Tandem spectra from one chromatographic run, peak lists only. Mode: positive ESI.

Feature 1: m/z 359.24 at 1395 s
Ion m/z;Rel. Int.
213.756;222
261.307;276
274.117;216
275.149;207
287.305;194
295.329;197
299.327;245
340.132;271
341.305;999
342.263;321

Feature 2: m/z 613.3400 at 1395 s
Ion m/z;Rel. Int.
291.344;188
383.335;152
405.340;199
481.218;429
514.170;138
527.091;254
551.011;353
577.254;217
596.529;108
604.461;999

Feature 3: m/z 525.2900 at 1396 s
Ion m/z;Rel. Int.
259.943;145
264.971;112
462.279;112
466.338;221
468.036;262
481.064;824
496.986;190
507.276;874
508.328;999
510.815;213

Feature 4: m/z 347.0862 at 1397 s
Ion m/z;Rel. Int.
121.073;47
135.061;50
147.008;182
191.096;52
201.072;96
219.139;999
220.171;100
288.227;54
328.318;59
329.077;111

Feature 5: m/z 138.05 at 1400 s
Ion m/z;Rel. Int.
84.062;359
91.993;353
96.968;999
97.876;123
110.123;109
119.945;302
121.037;512

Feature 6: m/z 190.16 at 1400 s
Ion m/z;Rel. Int.
95.000;52
135.070;305
148.116;465
150.110;122
160.949;140
162.112;999
162.871;59
171.989;412
173.183;290
177.965;107

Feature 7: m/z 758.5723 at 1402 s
Ion m/z;Rel. Int.
364.288;646
507.447;378
536.047;409
640.619;356
642.876;280
645.553;999
721.869;346
722.610;254
740.333;477
741.282;804

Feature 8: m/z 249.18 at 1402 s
Ion m/z;Rel. Int.
112.073;22
133.006;33
190.906;37
193.081;999
203.148;66
204.260;33
231.147;164
231.931;56
234.215;30
235.166;25

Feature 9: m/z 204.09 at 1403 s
Ion m/z;Rel. Int.
125.974;540
134.075;70
138.111;111
140.955;50
148.120;64
168.039;177
174.031;59
183.084;77
185.973;999
188.977;133

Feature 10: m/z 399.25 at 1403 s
Ion m/z;Rel. Int.
199.030;249
225.234;33
299.131;999
343.321;36
345.198;25
357.398;31
364.033;39
367.297;49
381.274;130
382.180;44

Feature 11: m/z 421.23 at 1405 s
Ion m/z;Rel. Int.
146.963;170
202.941;51
220.815;61
321.112;999
347.134;38
376.930;60
377.431;37
378.123;36
403.197;154
404.261;46

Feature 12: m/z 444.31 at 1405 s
Ion m/z;Rel. Int.
226.890;164
253.818;124
280.159;207
342.138;149
381.134;138
399.085;999
400.273;248
403.144;137
425.802;476
427.264;226

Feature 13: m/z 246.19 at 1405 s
Ion m/z;Rel. Int.
148.964;115
175.841;149
185.973;186
187.138;465
190.183;480
202.082;445
217.233;206
217.929;241
227.952;999
232.180;156

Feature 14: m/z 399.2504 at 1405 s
Ion m/z;Rel. Int.
200.128;84
275.013;88
299.285;624
300.085;999
302.179;210
355.234;113
356.297;145
364.311;130
382.121;497
383.107;452

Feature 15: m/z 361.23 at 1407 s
Ion m/z;Rel. Int.
249.035;747
263.184;670
303.141;574
317.151;436
318.300;468
325.084;596
332.252;450
342.113;807
343.115;999
344.204;586

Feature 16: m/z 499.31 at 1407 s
Ion m/z;Rel. Int.
266.219;110
371.245;208
411.400;219
432.404;119
441.351;352
450.302;114
455.238;173
464.221;118
481.181;999
482.264;146

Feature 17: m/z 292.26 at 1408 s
Ion m/z;Rel. Int.
183.231;39
187.078;44
190.068;56
219.079;999
236.232;57
244.221;47
248.174;39
264.078;77
274.185;227
275.053;65

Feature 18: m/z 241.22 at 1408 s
Ion m/z;Rel. Int.
95.125;63
118.936;39
121.032;36
191.161;316
194.962;36
196.887;42
209.171;999
213.097;37
223.219;256
226.052;119

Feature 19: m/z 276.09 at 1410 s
Ion m/z;Rel. Int.
174.208;153
206.014;254
216.123;341
217.190;245
230.215;368
232.232;519
234.240;303
241.255;212
258.244;999
261.049;153

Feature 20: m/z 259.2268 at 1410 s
Ion m/z;Rel. Int.
199.166;210
200.025;218
217.082;317
226.957;202
229.102;243
231.038;321
241.165;227
241.995;560
244.276;195
259.227;999

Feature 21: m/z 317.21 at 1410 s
Ion m/z;Rel. Int.
185.045;186
187.177;109
201.146;112
209.058;162
257.050;176
271.220;238
275.005;254
289.145;156
299.173;999
300.220;212

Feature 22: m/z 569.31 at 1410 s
Ion m/z;Rel. Int.
345.036;241
441.325;318
460.806;296
471.920;347
489.070;300
501.076;253
525.082;590
532.503;395
541.298;386
551.307;999

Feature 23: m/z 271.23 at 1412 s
Ion m/z;Rel. Int.
121.123;94
143.124;94
200.258;101
207.045;96
211.945;109
235.174;424
240.251;129
243.235;126
253.141;999
254.046;162

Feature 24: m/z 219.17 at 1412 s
Ion m/z;Rel. Int.
121.030;118
149.085;64
160.110;75
161.030;126
163.088;103
177.117;318
189.031;55
191.180;153
201.003;307
203.129;999

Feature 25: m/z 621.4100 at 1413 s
Ion m/z;Rel. Int.
369.345;142
398.963;67
463.450;147
504.335;64
525.198;66
545.320;79
546.473;149
559.470;173
603.089;119
621.417;999

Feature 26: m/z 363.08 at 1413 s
Ion m/z;Rel. Int.
217.120;288
227.160;175
236.112;448
274.053;196
304.088;314
317.314;192
331.337;195
344.326;501
345.172;999
346.193;180

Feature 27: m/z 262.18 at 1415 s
Ion m/z;Rel. Int.
171.884;185
203.258;222
206.207;277
216.127;275
218.239;270
220.202;303
232.144;171
233.984;399
244.275;999
245.214;212

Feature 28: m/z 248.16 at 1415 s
Ion m/z;Rel. Int.
128.001;76
176.060;141
176.970;126
192.097;81
202.153;704
203.248;283
203.864;121
220.199;203
230.248;999
231.070;113

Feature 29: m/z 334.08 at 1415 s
Ion m/z;Rel. Int.
125.139;283
164.953;248
176.184;227
252.117;198
256.906;202
274.213;491
307.259;204
315.085;486
316.276;999
319.182;340

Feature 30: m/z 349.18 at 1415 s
Ion m/z;Rel. Int.
164.968;138
167.936;117
200.140;141
230.948;121
257.891;160
279.020;121
286.704;119
291.157;265
331.208;999
332.401;304

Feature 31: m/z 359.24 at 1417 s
Ion m/z;Rel. Int.
224.283;367
247.965;230
257.316;312
287.842;292
297.107;321
301.093;319
312.948;211
340.369;420
341.158;999
342.263;781

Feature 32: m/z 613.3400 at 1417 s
Ion m/z;Rel. Int.
481.418;495
534.489;814
568.240;808
569.567;633
578.364;720
583.547;913
585.376;552
586.340;733
595.002;999
595.645;549

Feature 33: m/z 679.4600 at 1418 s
Ion m/z;Rel. Int.
224.212;128
364.035;147
417.429;235
545.526;446
597.008;221
600.005;238
607.994;228
635.325;999
643.618;540
660.695;101

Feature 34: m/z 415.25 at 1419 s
Ion m/z;Rel. Int.
269.148;425
287.265;473
314.989;668
323.001;317
369.297;999
384.166;588
385.234;347
396.403;596
397.488;342
398.223;962

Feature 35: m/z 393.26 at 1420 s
Ion m/z;Rel. Int.
163.205;135
219.135;260
221.167;568
240.916;135
251.256;177
265.086;999
322.236;138
347.179;937
349.199;205
375.127;463

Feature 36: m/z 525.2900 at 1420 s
Ion m/z;Rel. Int.
159.807;445
172.117;354
361.324;455
372.845;455
414.395;638
438.452;478
469.261;912
481.077;999
502.680;720
507.261;908

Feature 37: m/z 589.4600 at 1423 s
Ion m/z;Rel. Int.
219.261;226
313.331;503
432.369;242
492.001;243
509.434;262
515.484;215
545.172;999
547.752;349
560.418;202
571.490;579

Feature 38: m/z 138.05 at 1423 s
Ion m/z;Rel. Int.
96.007;938
96.947;183
109.856;209
120.054;361
121.087;999

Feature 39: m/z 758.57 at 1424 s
Ion m/z;Rel. Int.
309.287;335
453.969;876
479.366;338
492.065;999
497.087;734
547.061;689
671.297;243
672.427;694
674.027;336
676.199;530

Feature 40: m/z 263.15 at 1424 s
Ion m/z;Rel. Int.
191.126;119
193.147;96
203.219;172
204.080;117
206.002;573
207.134;999
217.148;222
245.124;758
246.120;170
248.126;868

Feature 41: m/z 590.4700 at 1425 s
Ion m/z;Rel. Int.
181.017;426
297.333;215
460.342;242
510.317;284
515.300;224
516.578;285
532.696;551
545.487;753
546.240;591
572.425;999

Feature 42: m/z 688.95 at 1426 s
Ion m/z;Rel. Int.
341.054;209
369.262;175
413.197;96
529.464;88
604.283;341
608.209;89
638.212;105
644.244;237
645.433;999
658.367;76

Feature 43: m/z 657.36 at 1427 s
Ion m/z;Rel. Int.
233.838;838
312.043;533
395.334;664
512.505;999
601.008;811
610.943;413
613.530;722
621.458;395
624.624;928
639.111;587

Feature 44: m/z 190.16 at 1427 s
Ion m/z;Rel. Int.
108.956;211
120.065;347
122.891;209
134.066;553
147.120;230
148.055;779
162.086;449
172.064;536
173.159;326
175.202;999

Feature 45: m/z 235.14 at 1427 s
Ion m/z;Rel. Int.
146.832;67
151.126;61
163.187;537
179.095;999
189.929;131
191.172;71
193.107;150
194.044;60
216.953;844
220.198;85

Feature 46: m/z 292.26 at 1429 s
Ion m/z;Rel. Int.
219.133;999
246.075;94
247.120;70
248.184;94
257.255;68
264.221;54
274.206;241
275.247;151
278.092;76
290.060;53

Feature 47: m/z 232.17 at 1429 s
Ion m/z;Rel. Int.
125.989;184
130.852;181
138.040;173
151.996;148
160.153;384
172.015;375
186.234;233
189.069;526
204.152;802
214.206;999

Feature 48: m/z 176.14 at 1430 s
Ion m/z;Rel. Int.
86.876;129
105.026;113
105.883;97
108.904;537
120.103;357
121.131;128
133.979;901
135.084;161
158.032;999
161.174;371

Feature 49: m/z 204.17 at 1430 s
Ion m/z;Rel. Int.
125.905;347
138.133;121
160.103;103
161.082;198
163.088;229
167.998;313
176.128;249
186.042;999
187.098;215
189.102;296

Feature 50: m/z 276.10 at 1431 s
Ion m/z;Rel. Int.
190.158;336
192.090;247
216.126;224
218.116;206
219.129;242
229.257;198
230.240;515
240.185;189
257.158;264
258.277;999

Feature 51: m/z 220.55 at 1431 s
Ion m/z;Rel. Int.
136.040;155
137.056;165
149.104;138
151.042;199
176.146;406
179.044;346
202.243;999
203.063;802
204.102;145
205.264;205

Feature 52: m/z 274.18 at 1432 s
Ion m/z;Rel. Int.
214.254;516
215.166;385
216.123;262
218.132;272
230.217;370
232.196;439
237.986;143
242.142;148
256.194;999
256.993;456

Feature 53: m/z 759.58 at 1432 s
Ion m/z;Rel. Int.
243.259;396
353.204;271
453.417;71
489.092;702
507.035;433
604.317;999
639.703;421
696.917;59
714.083;161

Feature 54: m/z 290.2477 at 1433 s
Ion m/z;Rel. Int.
121.107;186
135.074;327
175.102;269
177.108;999
229.257;158
231.130;135
232.105;193
246.208;174
247.099;128
272.111;844

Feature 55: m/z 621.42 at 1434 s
Ion m/z;Rel. Int.
238.166;230
326.236;677
467.398;431
505.319;588
560.974;322
563.699;768
576.313;999
577.118;996
578.413;395
603.448;301

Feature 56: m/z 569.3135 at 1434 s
Ion m/z;Rel. Int.
325.311;42
469.403;64
484.493;87
489.103;37
508.484;39
526.389;36
533.216;137
541.232;37
551.369;52
569.307;999

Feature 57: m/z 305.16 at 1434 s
Ion m/z;Rel. Int.
193.159;377
220.212;373
231.173;414
245.013;321
246.169;496
259.170;359
262.322;319
276.123;425
286.256;700
287.082;999

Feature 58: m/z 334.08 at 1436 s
Ion m/z;Rel. Int.
235.174;225
266.308;196
280.132;360
288.306;219
290.170;265
306.161;199
315.092;245
316.113;999
317.231;315
319.133;255

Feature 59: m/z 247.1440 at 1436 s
Ion m/z;Rel. Int.
151.173;127
201.199;235
203.189;244
205.175;368
215.082;85
219.229;140
226.090;110
229.220;999
230.066;577
232.053;114

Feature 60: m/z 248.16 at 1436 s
Ion m/z;Rel. Int.
146.185;246
160.913;319
189.198;529
191.999;705
202.241;494
203.252;232
204.189;264
206.240;551
230.275;999
231.052;495

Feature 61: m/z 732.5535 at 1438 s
Ion m/z;Rel. Int.
430.341;685
481.241;449
526.725;477
563.906;418
620.967;299
645.804;294
671.619;999
714.005;540
715.420;340
716.086;659

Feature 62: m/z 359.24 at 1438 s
Ion m/z;Rel. Int.
265.044;189
269.038;176
276.176;180
289.140;166
299.010;150
316.245;241
317.266;168
331.176;142
341.205;999
342.191;224

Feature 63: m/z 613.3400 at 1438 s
Ion m/z;Rel. Int.
259.104;680
341.412;515
369.254;557
486.545;846
567.093;572
569.926;791
584.530;928
585.360;503
595.492;517
596.325;999

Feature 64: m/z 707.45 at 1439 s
Ion m/z;Rel. Int.
272.138;96
406.846;31
479.045;25
507.353;175
521.871;35
579.245;31
608.867;35
689.489;33
690.417;29
707.443;999

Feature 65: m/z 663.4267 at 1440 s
Ion m/z;Rel. Int.
346.144;199
359.254;137
419.471;135
463.356;999
464.277;265
517.225;212
620.519;216
622.281;142
640.827;284
644.910;258

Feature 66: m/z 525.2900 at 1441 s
Ion m/z;Rel. Int.
225.218;297
301.162;328
310.229;369
336.311;304
463.315;425
480.233;296
481.349;999
507.350;501
508.358;770
510.355;291

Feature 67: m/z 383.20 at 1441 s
Ion m/z;Rel. Int.
207.028;29
225.127;31
267.055;136
270.958;25
281.182;130
295.261;37
309.300;33
325.245;29
327.037;999
365.205;98

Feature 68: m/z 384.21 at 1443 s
Ion m/z;Rel. Int.
257.110;66
267.104;95
268.149;170
281.216;71
282.247;134
310.364;56
327.132;211
328.099;999
340.345;77
366.158;154

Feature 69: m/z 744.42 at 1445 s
Ion m/z;Rel. Int.
380.111;51
383.046;930
383.657;103
384.342;999
425.493;53
537.239;46
574.257;79
619.147;121
700.620;41
701.384;44

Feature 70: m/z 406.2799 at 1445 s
Ion m/z;Rel. Int.
259.177;120
264.896;40
318.285;46
326.040;36
360.946;999
362.229;42
362.757;47
363.359;64
388.330;96
389.297;97

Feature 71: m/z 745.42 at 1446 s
Ion m/z;Rel. Int.
383.198;999
384.164;379
385.149;909
461.323;246
569.044;571
700.990;380
709.117;230
710.265;339
726.335;334
727.126;348

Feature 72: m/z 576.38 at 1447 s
Ion m/z;Rel. Int.
375.196;999
449.302;216
519.326;308
529.928;194
532.535;279
533.603;339
535.086;683
535.868;373
541.254;204
558.152;707

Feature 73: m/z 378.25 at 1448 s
Ion m/z;Rel. Int.
201.223;167
252.146;236
276.067;164
319.273;235
337.357;233
350.337;320
351.191;200
359.042;215
360.269;898
361.093;999

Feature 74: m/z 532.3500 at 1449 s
Ion m/z;Rel. Int.
331.156;73
332.228;64
377.330;37
404.415;29
449.327;40
471.929;38
489.525;69
514.303;189
515.358;180
532.357;999

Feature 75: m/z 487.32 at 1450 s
Ion m/z;Rel. Int.
287.079;443
358.710;320
371.337;484
427.056;592
442.210;309
443.181;999
444.172;308
459.252;586
460.305;306
470.101;478

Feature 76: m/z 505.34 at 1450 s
Ion m/z;Rel. Int.
321.397;368
342.226;678
400.991;523
437.310;450
445.300;228
446.069;257
447.519;305
487.020;999
488.335;462
496.096;429

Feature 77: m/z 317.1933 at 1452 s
Ion m/z;Rel. Int.
215.121;276
229.076;444
245.268;372
251.242;471
256.287;243
257.087;346
266.246;267
271.209;816
288.905;262
299.170;999

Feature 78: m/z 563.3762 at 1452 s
Ion m/z;Rel. Int.
360.234;296
419.402;196
475.288;235
482.440;427
517.293;281
520.315;393
528.294;540
535.211;244
545.152;999
546.389;300

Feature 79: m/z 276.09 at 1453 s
Ion m/z;Rel. Int.
160.036;206
206.177;297
217.241;284
218.126;274
230.230;282
232.110;215
244.055;479
245.213;250
246.037;296
258.196;999

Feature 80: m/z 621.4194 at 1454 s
Ion m/z;Rel. Int.
485.201;223
539.091;228
545.643;219
559.233;270
560.458;376
577.218;262
578.377;565
602.862;256
603.489;395
604.287;999

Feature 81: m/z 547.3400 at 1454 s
Ion m/z;Rel. Int.
275.170;359
303.124;360
393.172;418
419.252;393
475.131;633
485.448;533
487.302;999
488.319;796
502.233;365
512.255;506

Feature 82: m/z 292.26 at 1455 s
Ion m/z;Rel. Int.
190.121;53
219.156;999
232.269;55
246.241;44
248.165;137
250.194;88
260.293;53
261.293;43
264.103;92
275.262;102

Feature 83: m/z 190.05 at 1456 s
Ion m/z;Rel. Int.
120.976;62
123.083;44
134.099;72
134.997;70
148.036;117
148.914;328
172.122;94
172.882;75
174.180;38
190.047;999

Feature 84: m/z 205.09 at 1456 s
Ion m/z;Rel. Int.
123.043;42
126.937;47
148.936;819
161.176;59
164.119;86
177.227;111
178.151;52
187.097;233
188.150;55
205.087;999

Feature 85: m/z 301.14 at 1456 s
Ion m/z;Rel. Int.
161.109;136
241.168;143
242.074;168
245.195;105
264.147;115
274.167;115
282.075;156
283.206;845
284.163;305
301.138;999

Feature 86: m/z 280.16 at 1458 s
Ion m/z;Rel. Int.
149.135;144
149.971;128
181.100;85
204.958;194
206.003;999
234.278;143
236.227;74
252.236;193
262.250;623
263.211;70

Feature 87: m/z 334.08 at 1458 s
Ion m/z;Rel. Int.
220.027;126
259.216;170
280.310;166
288.206;142
297.989;175
305.211;185
305.990;182
306.884;303
316.139;999
317.231;288

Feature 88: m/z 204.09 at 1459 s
Ion m/z;Rel. Int.
125.930;604
144.091;234
160.139;362
161.179;186
162.209;272
166.214;222
167.994;293
176.174;184
186.016;999
189.165;250

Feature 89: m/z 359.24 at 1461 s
Ion m/z;Rel. Int.
231.942;131
237.118;153
273.336;163
286.214;377
289.246;130
315.317;312
340.186;273
341.101;999
342.270;280
344.248;165

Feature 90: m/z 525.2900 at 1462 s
Ion m/z;Rel. Int.
261.125;337
363.282;393
396.953;342
398.015;404
457.190;300
463.410;303
479.080;385
481.431;610
506.871;334
507.459;999

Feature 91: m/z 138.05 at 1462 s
Ion m/z;Rel. Int.
69.000;52
94.958;274
95.965;714
96.917;70
107.083;60
110.071;999
123.134;580

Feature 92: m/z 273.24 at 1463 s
Ion m/z;Rel. Int.
204.070;248
213.185;311
214.205;326
227.188;277
229.224;226
231.133;282
245.275;483
255.123;999
256.085;747
259.232;261

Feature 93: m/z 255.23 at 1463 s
Ion m/z;Rel. Int.
135.098;85
191.007;347
195.991;94
209.159;999
210.178;63
219.238;77
228.229;71
237.089;195
237.866;59
240.183;78

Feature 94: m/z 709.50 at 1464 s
Ion m/z;Rel. Int.
354.145;382
425.725;535
441.244;493
572.811;671
594.289;356
640.825;380
651.748;686
664.114;587
692.553;551
709.505;999

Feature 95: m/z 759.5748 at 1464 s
Ion m/z;Rel. Int.
309.118;269
431.121;270
453.249;400
478.398;999
586.578;264
662.492;520
679.130;242
687.076;354
695.492;703
712.752;265

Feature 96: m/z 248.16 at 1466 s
Ion m/z;Rel. Int.
134.122;173
161.057;145
189.148;388
190.185;168
204.017;405
205.220;144
206.033;366
220.232;334
230.026;999
231.063;335

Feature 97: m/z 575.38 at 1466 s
Ion m/z;Rel. Int.
375.187;203
440.418;197
447.101;276
481.337;209
492.420;208
493.798;349
517.238;360
528.898;325
539.141;315
557.088;999

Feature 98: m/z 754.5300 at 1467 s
Ion m/z;Rel. Int.
220.088;87
442.947;102
449.036;86
510.351;94
575.449;118
625.225;126
695.372;999
717.766;239
727.339;158
736.336;249

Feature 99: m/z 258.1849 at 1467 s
Ion m/z;Rel. Int.
200.181;315
202.180;282
216.139;497
217.036;324
226.179;341
230.199;601
240.180;999
241.082;470
243.233;328
244.309;477

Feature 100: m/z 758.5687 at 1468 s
Ion m/z;Rel. Int.
305.065;325
437.212;591
466.014;769
477.204;293
489.302;539
555.303;358
631.032;314
639.371;312
714.968;999
741.140;413

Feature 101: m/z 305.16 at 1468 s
Ion m/z;Rel. Int.
204.116;250
244.248;170
246.085;140
247.305;176
259.227;264
263.224;154
269.128;145
286.167;464
287.122;999
288.183;550

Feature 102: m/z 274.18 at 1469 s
Ion m/z;Rel. Int.
134.108;139
174.167;167
200.242;150
214.113;217
215.030;209
228.010;324
232.996;230
246.141;288
256.095;999
257.324;286

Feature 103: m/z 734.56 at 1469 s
Ion m/z;Rel. Int.
321.274;775
341.311;472
392.744;411
394.963;863
407.254;999
442.913;514
458.728;972
674.794;814
690.490;983
720.790;916

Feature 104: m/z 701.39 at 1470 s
Ion m/z;Rel. Int.
373.220;361
393.313;275
469.361;287
573.340;407
582.380;716
633.223;928
673.344;423
682.708;640
683.258;409
684.220;999

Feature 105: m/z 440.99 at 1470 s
Ion m/z;Rel. Int.
217.241;117
324.157;120
394.956;118
396.105;266
397.488;222
405.205;161
410.459;121
411.056;119
422.328;319
423.152;999

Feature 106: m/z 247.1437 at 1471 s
Ion m/z;Rel. Int.
150.154;157
163.915;128
188.196;239
190.147;156
202.145;126
206.062;175
216.208;181
218.239;278
219.235;228
229.169;999

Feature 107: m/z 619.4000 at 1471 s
Ion m/z;Rel. Int.
343.047;494
503.654;510
519.256;438
550.128;777
560.178;999
573.323;609
575.447;858
577.632;495
601.083;459
601.683;443

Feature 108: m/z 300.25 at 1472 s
Ion m/z;Rel. Int.
89.945;765
240.200;308
240.988;279
244.195;257
255.198;414
256.191;353
272.145;241
282.092;999
283.280;438
286.158;216

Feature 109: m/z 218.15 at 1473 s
Ion m/z;Rel. Int.
159.033;403
172.012;271
174.178;569
175.960;931
177.073;465
186.036;262
191.052;436
200.140;999
201.180;315
203.065;333

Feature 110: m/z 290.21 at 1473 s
Ion m/z;Rel. Int.
204.194;156
230.149;211
231.275;112
244.237;221
246.267;223
248.143;116
261.960;207
272.282;999
273.181;306
275.210;184

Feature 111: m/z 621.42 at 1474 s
Ion m/z;Rel. Int.
338.316;41
415.098;61
447.715;40
534.553;42
562.126;73
563.559;158
577.149;45
593.323;42
604.364;50
621.423;999

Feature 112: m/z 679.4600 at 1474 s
Ion m/z;Rel. Int.
297.328;82
516.236;56
562.143;58
572.804;49
578.067;51
607.339;49
621.485;107
637.117;52
661.136;42
679.450;999

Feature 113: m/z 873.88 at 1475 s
Ion m/z;Rel. Int.
358.202;460
401.441;891
417.372;387
646.362;400
674.422;436
720.325;396
741.516;597
804.660;999
829.869;353
855.231;719

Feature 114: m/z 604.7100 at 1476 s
Ion m/z;Rel. Int.
244.249;257
433.296;233
477.373;345
521.075;226
523.351;356
537.280;440
544.315;329
545.493;697
560.318;303
587.230;999

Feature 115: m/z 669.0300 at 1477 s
Ion m/z;Rel. Int.
435.465;439
465.046;602
521.119;574
566.814;480
585.479;490
623.264;429
624.373;431
625.455;616
641.397;424
650.293;999

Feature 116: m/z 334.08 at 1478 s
Ion m/z;Rel. Int.
272.141;247
275.137;176
288.230;333
289.146;209
292.124;226
305.013;175
306.102;267
315.160;611
316.214;999
317.230;150

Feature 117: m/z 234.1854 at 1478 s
Ion m/z;Rel. Int.
173.992;99
174.972;101
176.872;119
177.979;92
188.915;126
191.961;234
206.117;256
216.149;999
217.038;327
219.067;100

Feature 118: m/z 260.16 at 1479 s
Ion m/z;Rel. Int.
173.919;207
200.025;241
204.034;182
213.964;294
215.067;243
216.159;335
218.087;181
232.082;686
233.116;171
242.145;999

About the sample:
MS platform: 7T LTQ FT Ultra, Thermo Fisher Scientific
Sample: method: reverse phase LC, positive ESI, FT-ICR; run type: pooled QC
Data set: MetaboLights MTBLS281 - GNPS Sponge exhalent seawater contains a unique chemical profile of dissolved organic matter
Accession: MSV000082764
